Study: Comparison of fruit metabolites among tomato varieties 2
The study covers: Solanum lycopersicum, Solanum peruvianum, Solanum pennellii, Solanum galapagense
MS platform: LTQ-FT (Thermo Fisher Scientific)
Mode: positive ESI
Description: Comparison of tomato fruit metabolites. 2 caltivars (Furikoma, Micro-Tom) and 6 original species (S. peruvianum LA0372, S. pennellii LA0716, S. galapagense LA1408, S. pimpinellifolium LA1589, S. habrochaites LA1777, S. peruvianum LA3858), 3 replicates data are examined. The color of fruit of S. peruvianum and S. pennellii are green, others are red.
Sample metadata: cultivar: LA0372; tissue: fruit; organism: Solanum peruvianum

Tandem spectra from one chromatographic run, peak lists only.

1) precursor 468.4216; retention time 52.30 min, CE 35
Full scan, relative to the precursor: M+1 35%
{"ms2": [[149.1078, 10000], [161.1087, 9663], [191.1968, 8735], [217.1860, 6445], [175.1738, 5962], [177.1509, 5508], [332.3389, 4976], [215.2344, 4932], [189.1922, 4888], [163.1199, 4634], [145.1733, 4570], [229.2466, 4285], [187.0857, 4229], [409.3757, 4031], [173.1305, 4004], [400.4668, 3894], [203.1783, 3862], [451.4431, 3850]]}

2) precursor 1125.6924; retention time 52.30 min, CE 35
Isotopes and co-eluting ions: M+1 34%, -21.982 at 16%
{"ms2": [[1066.5830, 10000], [1067.5950, 9482], [1107.6265, 2615], [1106.6207, 2094], [995.5872, 809], [996.6401, 537], [1097.6099, 383], [1096.5630, 345], [1038.6628, 314]]}

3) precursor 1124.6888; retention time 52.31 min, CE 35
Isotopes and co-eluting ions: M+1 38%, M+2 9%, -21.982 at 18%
{"ms2": [[1066.5948, 10000], [1065.5862, 3794], [1106.6526, 2479], [1105.6396, 811], [995.5215, 682], [1096.6448, 356], [994.5497, 352], [1038.6405, 330]]}

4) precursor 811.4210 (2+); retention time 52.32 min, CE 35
{"ms2": [[736.9852, 10000], [680.5638, 5312], [788.5470, 2244], [1165.5227, 1917], [666.3210, 1522], [736.3156, 1489], [723.1942, 1278], [679.8380, 1007], [1164.5271, 934], [793.6535, 774], [1066.5864, 693], [1166.4585, 593], [1222.5968, 560], [737.9218, 535], [1065.6415, 477], [728.1920, 419], [722.5571, 403], [1221.6259, 389]]}

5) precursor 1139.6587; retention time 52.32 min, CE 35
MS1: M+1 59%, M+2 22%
{"ms2": [[1081.5659, 10000], [1121.5680, 3826], [1010.5699, 412], [1053.5713, 327]]}

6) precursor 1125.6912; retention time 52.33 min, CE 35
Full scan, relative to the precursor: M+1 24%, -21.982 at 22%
{"ms2": [[1066.5636, 10000], [1067.6515, 6626], [1106.6575, 2310], [1107.6475, 1770], [995.6407, 652], [996.6023, 439], [1096.6221, 396], [1038.6023, 314]]}

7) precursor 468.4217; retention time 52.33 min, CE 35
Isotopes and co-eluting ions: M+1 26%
{"ms2": [[191.1650, 10000], [203.2430, 7632], [161.1696, 7046], [189.2428, 5693], [175.1120, 5454], [159.0687, 5186], [426.4979, 5117], [332.3738, 4412], [408.8983, 4255], [163.1593, 4043], [215.2701, 3687], [451.2338, 3083], [187.2332, 3008], [229.2815, 2952], [450.4763, 2715], [201.1109, 2491], [283.1337, 2421], [400.2437, 2152]]}

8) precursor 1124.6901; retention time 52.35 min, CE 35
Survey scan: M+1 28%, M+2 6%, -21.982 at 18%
{"ms2": [[1066.6644, 10000], [1065.8475, 5151], [1106.6338, 2458], [1105.7614, 1104], [995.6881, 822], [1096.5774, 450], [1038.6543, 444], [994.6083, 342]]}

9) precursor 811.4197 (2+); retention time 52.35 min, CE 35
{"ms2": [[736.7872, 10000], [680.3011, 5171], [737.4710, 3794], [788.5797, 2778], [1165.5027, 1816], [722.8250, 1443], [681.0811, 1305], [666.1821, 979], [1222.5204, 937], [1164.5219, 908], [1066.5681, 707], [666.9372, 700], [794.2252, 593], [1166.6074, 588], [793.3912, 580], [1065.5010, 481], [801.9866, 372], [995.5381, 353]]}

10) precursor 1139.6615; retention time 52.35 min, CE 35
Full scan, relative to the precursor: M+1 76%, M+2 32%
{"ms2": [[1081.5363, 10000], [1121.5920, 3843], [1010.6646, 374]]}

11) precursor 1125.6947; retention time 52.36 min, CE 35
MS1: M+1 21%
{"ms2": [[1067.6342, 10000], [1107.5822, 3352], [1066.8613, 2515], [1066.1042, 684], [996.6282, 540], [1097.6764, 425], [1106.5153, 389], [1039.5577, 358], [1068.6400, 318]]}

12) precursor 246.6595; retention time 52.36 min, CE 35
{"ms2": [[204.0068, 10000], [217.9705, 6689], [217.0131, 1517], [209.1265, 1131], [205.0822, 1016], [189.9653, 853], [177.0478, 804], [211.1393, 635], [208.0327, 547], [212.1611, 532], [228.0051, 523], [229.2743, 495], [176.1043, 487], [210.0037, 458], [201.1897, 319], [215.9730, 307]]}

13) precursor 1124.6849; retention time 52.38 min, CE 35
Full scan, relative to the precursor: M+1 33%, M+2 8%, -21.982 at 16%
{"ms2": [[1066.5948, 10000], [1065.6992, 2920], [1106.6575, 2454], [995.5995, 731], [1105.7987, 661], [1038.6427, 421]]}

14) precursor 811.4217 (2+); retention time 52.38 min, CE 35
{"ms2": [[736.9455, 10000], [680.5878, 3811], [788.5145, 1720], [679.9837, 1548], [1165.5507, 1481], [722.8458, 1284], [666.1956, 1037], [793.7214, 834], [1222.4899, 686], [1066.5422, 656], [728.1113, 632], [1164.4814, 603], [738.0578, 566], [667.1114, 511], [1166.5151, 483], [723.6351, 404], [995.3304, 334]]}

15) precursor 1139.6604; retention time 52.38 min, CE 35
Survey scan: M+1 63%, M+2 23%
{"ms2": [[1081.5420, 10000], [1121.5779, 3765], [1010.5201, 392], [1082.5409, 380], [1053.5615, 366], [1111.5330, 320]]}

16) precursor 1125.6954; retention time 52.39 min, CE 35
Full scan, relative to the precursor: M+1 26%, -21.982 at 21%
{"ms2": [[1067.6355, 10000], [1066.6550, 4966], [1107.6343, 2522], [1106.6493, 1062], [1065.7332, 587], [996.6306, 584], [995.6289, 398], [1039.5811, 383], [1097.7153, 352]]}

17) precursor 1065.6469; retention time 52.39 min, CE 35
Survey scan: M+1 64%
{"ms2": [[994.5680, 10000], [1037.5984, 8154], [948.5400, 7075], [863.4255, 6523], [1038.7137, 3899], [864.4775, 3135], [819.4679, 3103], [995.4154, 2178], [765.6400, 2168], [949.7395, 1917], [1047.8109, 1578], [678.4515, 1566], [881.3505, 1498], [857.5920, 1489], [709.7037, 1213], [866.5066, 1206], [739.2098, 966], [638.2780, 948]]}

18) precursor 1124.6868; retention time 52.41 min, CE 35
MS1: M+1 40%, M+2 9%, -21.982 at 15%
{"ms2": [[1066.6550, 10000], [1106.5254, 2886], [1065.8054, 1702], [995.6099, 712], [1038.6121, 408], [1067.6917, 404], [1096.6995, 318]]}

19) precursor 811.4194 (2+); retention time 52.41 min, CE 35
{"ms2": [[736.7720, 10000], [680.2485, 4641], [737.5126, 3250], [788.5184, 2515], [1165.4626, 2086], [681.0314, 1987], [722.9853, 1653], [793.6110, 1205], [666.4605, 1127], [1164.4150, 836], [1222.5269, 670], [1066.3795, 612], [1065.4380, 406], [995.4453, 394], [802.0709, 381], [1166.5540, 377], [728.5219, 359], [1221.5502, 327]]}

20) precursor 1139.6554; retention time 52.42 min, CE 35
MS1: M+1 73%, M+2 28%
{"ms2": [[1081.5334, 10000], [1121.5859, 3616], [1010.5629, 391], [1053.5996, 342], [1082.6335, 320]]}

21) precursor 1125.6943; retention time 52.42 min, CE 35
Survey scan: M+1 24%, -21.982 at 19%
{"ms2": [[1066.5649, 10000], [1067.5986, 7544], [1106.6279, 2236], [1107.6414, 1907], [995.6545, 693], [996.6013, 454], [1096.6309, 339], [1038.6411, 312], [1039.6575, 305], [1097.6621, 302]]}

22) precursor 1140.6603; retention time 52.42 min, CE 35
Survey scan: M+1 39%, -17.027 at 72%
{"ms2": [[1082.5997, 10000], [1081.5442, 9429], [1122.6014, 4358], [1121.6132, 3401], [1010.5546, 421], [1011.6171, 396], [1054.5680, 340]]}

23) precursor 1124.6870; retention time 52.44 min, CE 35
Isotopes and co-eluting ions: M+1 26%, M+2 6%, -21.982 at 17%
{"ms2": [[1066.5813, 10000], [1106.6132, 2693], [1065.8531, 1622], [995.5729, 768], [1038.5764, 458], [1067.5581, 374]]}

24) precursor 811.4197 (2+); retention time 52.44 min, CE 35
{"ms2": [[737.0453, 10000], [680.4695, 5259], [736.3839, 1998], [788.4943, 1895], [1165.5432, 1649], [722.9870, 1566], [666.2179, 905], [1164.6721, 879], [679.7990, 862], [793.6731, 720], [1222.5520, 715], [1166.5228, 635], [1066.5214, 577], [737.9771, 551], [728.3838, 395], [1065.5171, 381], [1221.4751, 374], [727.7798, 366]]}

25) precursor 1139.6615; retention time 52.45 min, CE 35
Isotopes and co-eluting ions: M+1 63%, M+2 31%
{"ms2": [[1081.5709, 10000], [1121.5347, 3745], [1010.4906, 457], [1053.5457, 340]]}

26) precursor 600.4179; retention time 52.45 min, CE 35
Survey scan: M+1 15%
{"ms2": [[582.3627, 10000], [583.0644, 5156], [478.9817, 3000], [233.0182, 2308], [415.2340, 2300], [567.4120, 2128], [365.3069, 1936], [352.1539, 1912], [303.3019, 1869], [377.2482, 1779], [221.2340, 1760], [235.2618, 1730], [287.2723, 1689], [263.2390, 1565], [284.3182, 1473], [345.3693, 1381], [223.2290, 1371], [583.6713, 1337]]}

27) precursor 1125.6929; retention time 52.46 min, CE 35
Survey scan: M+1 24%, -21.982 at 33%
{"ms2": [[1067.5854, 10000], [1066.5835, 9673], [1107.5933, 2649], [1106.5980, 2223], [995.6542, 768], [996.6714, 695], [1096.5093, 379], [1039.7188, 373], [1097.5427, 363], [1038.6941, 322], [864.4723, 305]]}

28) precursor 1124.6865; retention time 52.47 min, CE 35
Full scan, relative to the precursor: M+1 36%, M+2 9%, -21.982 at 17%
{"ms2": [[1066.5940, 10000], [1065.6814, 3027], [1106.6448, 2450], [1105.8064, 782], [995.5261, 705], [1038.6733, 424], [1096.7358, 375], [1067.6211, 315]]}

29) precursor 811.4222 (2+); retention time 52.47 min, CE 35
{"ms2": [[736.7370, 10000], [680.2681, 5439], [737.4440, 4734], [1165.5403, 2260], [722.9250, 1890], [681.0631, 1884], [788.3361, 1713], [789.1063, 1223], [1066.4451, 1013], [1164.4545, 974], [666.5287, 933], [1222.4877, 831], [793.5522, 783], [1166.5537, 631], [802.2304, 526], [995.3749, 485], [728.5370, 442], [794.2606, 420]]}

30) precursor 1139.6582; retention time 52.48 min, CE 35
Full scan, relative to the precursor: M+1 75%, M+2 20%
{"ms2": [[1081.5093, 10000], [1121.5779, 3911], [1010.4849, 370], [1082.4769, 353]]}

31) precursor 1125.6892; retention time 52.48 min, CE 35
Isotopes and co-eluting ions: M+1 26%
{"ms2": [[1067.5923, 10000], [1066.5956, 6250], [1107.6174, 2664], [1106.6471, 1148], [996.5900, 694], [995.6360, 474], [1097.6125, 347], [1039.6672, 307]]}

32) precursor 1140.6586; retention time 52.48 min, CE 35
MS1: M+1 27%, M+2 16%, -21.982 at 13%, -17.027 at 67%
{"ms2": [[1082.5712, 10000], [1081.5903, 6670], [1122.5977, 4128], [1121.6414, 2332], [1054.5530, 366], [1011.6766, 347]]}

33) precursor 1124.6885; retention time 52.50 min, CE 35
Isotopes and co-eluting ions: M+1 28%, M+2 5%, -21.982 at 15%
{"ms2": [[1066.5980, 10000], [1106.5029, 3164], [1065.7037, 1897], [995.5967, 673], [1038.4811, 496], [1067.5408, 422]]}

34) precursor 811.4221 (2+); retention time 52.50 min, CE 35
{"ms2": [[736.7613, 10000], [680.2448, 5625], [737.4991, 3176], [1165.5018, 2356], [680.9827, 1667], [788.3123, 1615], [722.8427, 1406], [666.1280, 1326], [793.6186, 1176], [788.9272, 957], [1164.5603, 862], [1222.5867, 850], [1066.4939, 710], [728.1291, 588], [1065.4185, 577], [1166.4514, 523], [995.4935, 489], [1221.5162, 426]]}

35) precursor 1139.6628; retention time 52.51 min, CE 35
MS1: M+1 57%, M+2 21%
{"ms2": [[1081.5430, 10000], [1121.5547, 3943], [1010.4861, 488], [1082.5657, 387], [1053.4791, 335]]}

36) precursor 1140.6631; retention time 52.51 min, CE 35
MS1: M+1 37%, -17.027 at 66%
{"ms2": [[1082.5477, 10000], [1122.5804, 3760], [1081.5413, 3582], [1121.5618, 1153], [1011.6318, 417], [1054.5728, 316]]}

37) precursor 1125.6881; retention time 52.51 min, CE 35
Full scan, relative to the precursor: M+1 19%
{"ms2": [[1067.5970, 10000], [1066.6355, 5244], [1107.6208, 2786], [1106.5868, 969], [996.6096, 634], [1065.6356, 482], [995.5698, 400], [1039.6456, 360], [1097.7476, 313], [1068.4965, 301]]}

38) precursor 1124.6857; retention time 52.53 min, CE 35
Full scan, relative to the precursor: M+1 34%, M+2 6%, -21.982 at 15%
{"ms2": [[1066.6084, 10000], [1065.7184, 2471], [1106.7285, 2341], [1106.1110, 807], [995.7369, 745], [1096.5930, 408], [1038.5771, 379], [1067.6292, 316]]}

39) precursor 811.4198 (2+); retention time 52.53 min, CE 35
{"ms2": [[736.7720, 10000], [680.2200, 5454], [737.4650, 3481], [788.5359, 2585], [1165.6101, 1978], [680.9395, 1465], [666.1916, 1252], [793.6209, 1069], [722.8343, 930], [1164.5237, 807], [1222.4873, 776], [728.1922, 714], [666.9828, 574], [1066.4098, 553], [1065.4174, 519], [802.2817, 495], [1166.5665, 489], [723.5156, 470]]}

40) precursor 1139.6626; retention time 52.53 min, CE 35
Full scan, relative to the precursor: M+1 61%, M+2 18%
{"ms2": [[1081.5801, 10000], [1121.5637, 3621], [1082.5273, 352], [1010.6034, 327]]}

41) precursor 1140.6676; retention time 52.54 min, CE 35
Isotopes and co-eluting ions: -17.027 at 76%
{"ms2": [[1082.5867, 10000], [1081.5947, 8223], [1122.5978, 4058], [1121.6396, 2805], [1011.5120, 427], [1010.5159, 318]]}

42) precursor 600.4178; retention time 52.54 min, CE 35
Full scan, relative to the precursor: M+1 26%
{"ms2": [[582.4931, 10000], [352.2366, 5273], [520.2488, 4453], [508.2828, 3320], [221.2410, 3079], [567.5291, 2612], [583.3215, 2217], [479.0814, 1711], [564.3776, 1583], [209.1773, 1572], [388.2974, 1505], [378.3183, 1381], [415.2755, 1257], [544.2687, 1250], [251.1686, 1218], [299.0527, 1213], [432.3810, 1194], [463.4282, 1152]]}

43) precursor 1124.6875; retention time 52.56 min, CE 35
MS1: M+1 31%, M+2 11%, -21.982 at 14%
{"ms2": [[1066.6716, 10000], [1106.5742, 2812], [1066.0626, 2622], [995.6377, 829], [1067.6682, 531], [1096.4828, 459], [1038.6226, 384]]}

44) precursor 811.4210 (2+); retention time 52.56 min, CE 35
{"ms2": [[737.0590, 10000], [680.5436, 4934], [788.5628, 2198], [1165.5361, 1815], [736.4081, 1526], [666.2244, 1361], [723.1448, 1155], [679.8991, 1132], [793.6435, 844], [1164.6147, 816], [1222.5139, 739], [1066.5082, 617], [1166.4905, 612], [802.0417, 524], [666.9451, 492], [722.5212, 390], [728.5511, 387], [1065.5439, 377]]}

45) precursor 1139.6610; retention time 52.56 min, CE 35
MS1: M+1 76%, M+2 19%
{"ms2": [[1081.5603, 10000], [1121.5483, 3638], [1010.5040, 444]]}

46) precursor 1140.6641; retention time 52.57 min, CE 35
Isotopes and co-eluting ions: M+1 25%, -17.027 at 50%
{"ms2": [[1082.5493, 10000], [1122.5627, 4070], [1081.5468, 3538], [1121.5891, 1120], [1011.5581, 354]]}

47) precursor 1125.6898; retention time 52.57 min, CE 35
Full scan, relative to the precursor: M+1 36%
{"ms2": [[1067.5815, 10000], [1066.5254, 5586], [1107.6523, 2435], [1106.7202, 1438], [996.5623, 657], [995.5178, 391], [1097.5667, 387], [1039.6511, 372]]}

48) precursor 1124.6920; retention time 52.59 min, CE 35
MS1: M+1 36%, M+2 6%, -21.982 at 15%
{"ms2": [[1066.6058, 10000], [1106.6934, 2236], [1065.7651, 2046], [995.5681, 661], [1106.0269, 628], [1096.6964, 370], [1067.6227, 337], [1038.6122, 307]]}

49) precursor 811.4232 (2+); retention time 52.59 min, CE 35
{"ms2": [[736.7795, 10000], [680.2147, 6240], [737.5099, 3396], [788.5363, 2751], [1165.5232, 1992], [681.0388, 1721], [666.3463, 1444], [722.8086, 1418], [793.6404, 1082], [1164.5237, 818], [1222.5469, 743], [1166.4271, 701], [1066.4326, 635], [727.8470, 578], [666.9838, 560], [723.6669, 556], [1065.5575, 512], [1221.6454, 404]]}

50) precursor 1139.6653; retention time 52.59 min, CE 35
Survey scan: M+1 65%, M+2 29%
{"ms2": [[1081.5596, 10000], [1121.6362, 3726], [1010.6030, 402], [1053.5068, 326]]}

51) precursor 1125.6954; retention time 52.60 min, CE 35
{"ms2": [[1067.6350, 10000], [1066.6714, 2981], [1107.5696, 2488], [996.6046, 663], [1106.6039, 640], [1097.6313, 356], [1039.6301, 350], [1065.8696, 338]]}

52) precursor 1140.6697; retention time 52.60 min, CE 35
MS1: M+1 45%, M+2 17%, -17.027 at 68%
{"ms2": [[1082.6191, 10000], [1081.7214, 6138], [1122.5605, 4219], [1121.5731, 1805], [1011.5635, 443], [1112.5566, 313]]}

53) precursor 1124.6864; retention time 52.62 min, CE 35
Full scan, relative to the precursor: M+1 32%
{"ms2": [[1066.6082, 10000], [1106.5735, 2549], [1065.7521, 1865], [995.6088, 679], [1096.6610, 402], [1038.6134, 368], [1067.6260, 336], [1105.7795, 301]]}

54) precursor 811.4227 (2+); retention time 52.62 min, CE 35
{"ms2": [[736.9267, 10000], [680.2202, 3423], [788.5178, 2211], [1165.5608, 1210], [666.1117, 1105], [722.9488, 1031], [680.9846, 1015], [737.9100, 810], [1066.4458, 736], [793.6323, 710], [1222.5278, 599], [1164.5935, 597], [1166.5157, 586], [728.1469, 423]]}

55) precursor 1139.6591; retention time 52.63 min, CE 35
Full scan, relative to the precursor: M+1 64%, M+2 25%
{"ms2": [[1081.5479, 10000], [1121.5645, 3457], [1082.4077, 355], [1010.4780, 352]]}

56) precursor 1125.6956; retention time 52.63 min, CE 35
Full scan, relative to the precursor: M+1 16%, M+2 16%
{"ms2": [[1066.5643, 10000], [1067.6117, 8306], [1107.6179, 2336], [1106.5685, 2178], [995.6528, 638], [996.6118, 623], [1038.7197, 350], [1039.6719, 311]]}

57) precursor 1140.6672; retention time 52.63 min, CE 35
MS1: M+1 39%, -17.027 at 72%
{"ms2": [[1082.5525, 10000], [1081.5366, 4639], [1122.5439, 4004], [1121.5612, 1672], [1011.5420, 377]]}

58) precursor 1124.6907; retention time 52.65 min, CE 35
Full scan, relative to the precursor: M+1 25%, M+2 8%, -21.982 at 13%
{"ms2": [[1066.4758, 10000], [1106.5701, 2379], [995.5863, 556], [1067.6543, 379], [1096.7189, 363], [1038.6647, 309]]}

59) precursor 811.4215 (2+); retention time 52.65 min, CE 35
{"ms2": [[736.9366, 10000], [680.2935, 3872], [788.5219, 1826], [681.0877, 1486], [666.1236, 1158], [1165.4889, 1086], [722.7906, 987], [1164.5568, 736], [1222.5184, 731], [793.8005, 589], [1066.4398, 546], [667.0397, 433], [737.9429, 380], [1166.4514, 380], [728.1140, 378], [723.6092, 339], [995.5602, 316], [802.0941, 310]]}

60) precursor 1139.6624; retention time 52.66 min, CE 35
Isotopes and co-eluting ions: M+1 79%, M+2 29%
{"ms2": [[1081.5529, 10000], [1121.5638, 3589], [1010.4592, 434], [1053.5132, 307]]}

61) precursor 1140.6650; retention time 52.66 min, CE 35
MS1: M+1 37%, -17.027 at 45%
{"ms2": [[1081.5720, 10000], [1082.5709, 9185], [1122.5579, 4021], [1121.5803, 3469], [1010.5544, 413], [1011.5066, 345], [1112.6521, 311]]}

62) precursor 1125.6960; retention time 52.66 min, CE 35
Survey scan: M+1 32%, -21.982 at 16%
{"ms2": [[1067.6311, 10000], [1066.7795, 3955], [1107.6797, 2734], [1106.7559, 654], [996.6345, 621], [1065.8582, 510], [1039.6469, 377], [1097.6423, 327]]}

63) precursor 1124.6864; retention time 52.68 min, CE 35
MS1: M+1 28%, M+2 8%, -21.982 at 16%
{"ms2": [[1066.6260, 10000], [1065.7324, 4402], [1106.6094, 2539], [1105.7869, 1063], [995.6299, 677], [1038.6113, 403], [1067.5547, 370], [1096.5867, 353], [994.6188, 323]]}

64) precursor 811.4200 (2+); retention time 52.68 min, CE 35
{"ms2": [[736.9401, 10000], [680.2065, 3430], [788.4665, 2013], [1165.5640, 1472], [666.4004, 1144], [723.0236, 1136], [680.9658, 1028], [1222.4951, 875], [793.5690, 744], [1164.6431, 722], [737.8815, 616], [1066.4353, 572], [1166.5042, 413], [728.4750, 370], [1065.3827, 335]]}

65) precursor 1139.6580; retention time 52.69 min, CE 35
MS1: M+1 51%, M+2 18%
{"ms2": [[1081.5347, 10000], [1121.5659, 3628], [1010.5420, 433], [1053.5447, 359], [1111.6199, 310]]}

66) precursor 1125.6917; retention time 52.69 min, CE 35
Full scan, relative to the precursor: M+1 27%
{"ms2": [[1067.6477, 10000], [1066.8126, 2644], [1107.5928, 2413], [996.6401, 551], [1097.5724, 399], [1106.6494, 387], [1039.6423, 385]]}

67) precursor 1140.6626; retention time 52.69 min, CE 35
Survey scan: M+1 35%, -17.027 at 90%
{"ms2": [[1082.5785, 10000], [1122.6365, 4204], [1081.6357, 3999], [1121.7859, 1715], [1011.5000, 460], [1054.6362, 351]]}

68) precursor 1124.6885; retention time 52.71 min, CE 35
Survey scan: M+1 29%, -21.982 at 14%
{"ms2": [[1066.6014, 10000], [1065.6549, 3298], [1106.6595, 2563], [1105.7922, 781], [995.6672, 590], [1096.6553, 434], [1067.6204, 411], [994.6229, 388], [1038.6615, 380]]}

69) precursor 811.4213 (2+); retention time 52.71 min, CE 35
{"ms2": [[736.9800, 10000], [680.4315, 4551], [788.5502, 1771], [1165.5167, 1376], [666.5049, 1202], [722.8585, 1082], [793.6246, 1069], [1164.5276, 718], [1222.5653, 652], [1066.5081, 602], [728.0754, 422], [802.2623, 417], [737.9546, 406], [1166.5613, 400], [665.7469, 350], [995.3743, 340], [723.5762, 338], [1223.5189, 319]]}

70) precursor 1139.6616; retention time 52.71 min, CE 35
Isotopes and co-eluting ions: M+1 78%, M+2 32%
{"ms2": [[1081.5488, 10000], [1121.5693, 4011], [1010.4731, 453], [1053.5648, 338]]}

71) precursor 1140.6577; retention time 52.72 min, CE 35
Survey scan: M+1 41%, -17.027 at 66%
{"ms2": [[1082.5913, 10000], [1122.5818, 4185], [1081.6489, 3557], [1121.7417, 1052], [1011.5896, 411]]}

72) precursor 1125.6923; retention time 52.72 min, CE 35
{"ms2": [[1067.6033, 10000], [1066.5554, 7622], [1107.5999, 2546], [1106.6154, 1622], [996.6016, 673], [995.6052, 612], [1097.7173, 370], [1039.6514, 310]]}

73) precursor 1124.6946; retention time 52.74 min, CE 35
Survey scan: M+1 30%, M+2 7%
{"ms2": [[1066.6499, 10000], [1106.5837, 2600], [1065.8634, 2220], [995.6113, 728], [1105.8246, 387], [1096.6301, 339], [1038.7157, 322]]}

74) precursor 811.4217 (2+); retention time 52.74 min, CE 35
{"ms2": [[736.7711, 10000], [680.2465, 4583], [737.4700, 2922], [788.2972, 1702], [1165.5594, 1630], [680.9513, 1565], [666.1819, 1353], [722.8058, 1331], [793.9069, 1276], [1164.6544, 959], [789.1086, 825], [1222.5106, 795], [1066.4850, 629], [723.5846, 520], [802.0856, 508], [1166.5083, 484], [1065.4126, 437], [1221.3398, 375]]}
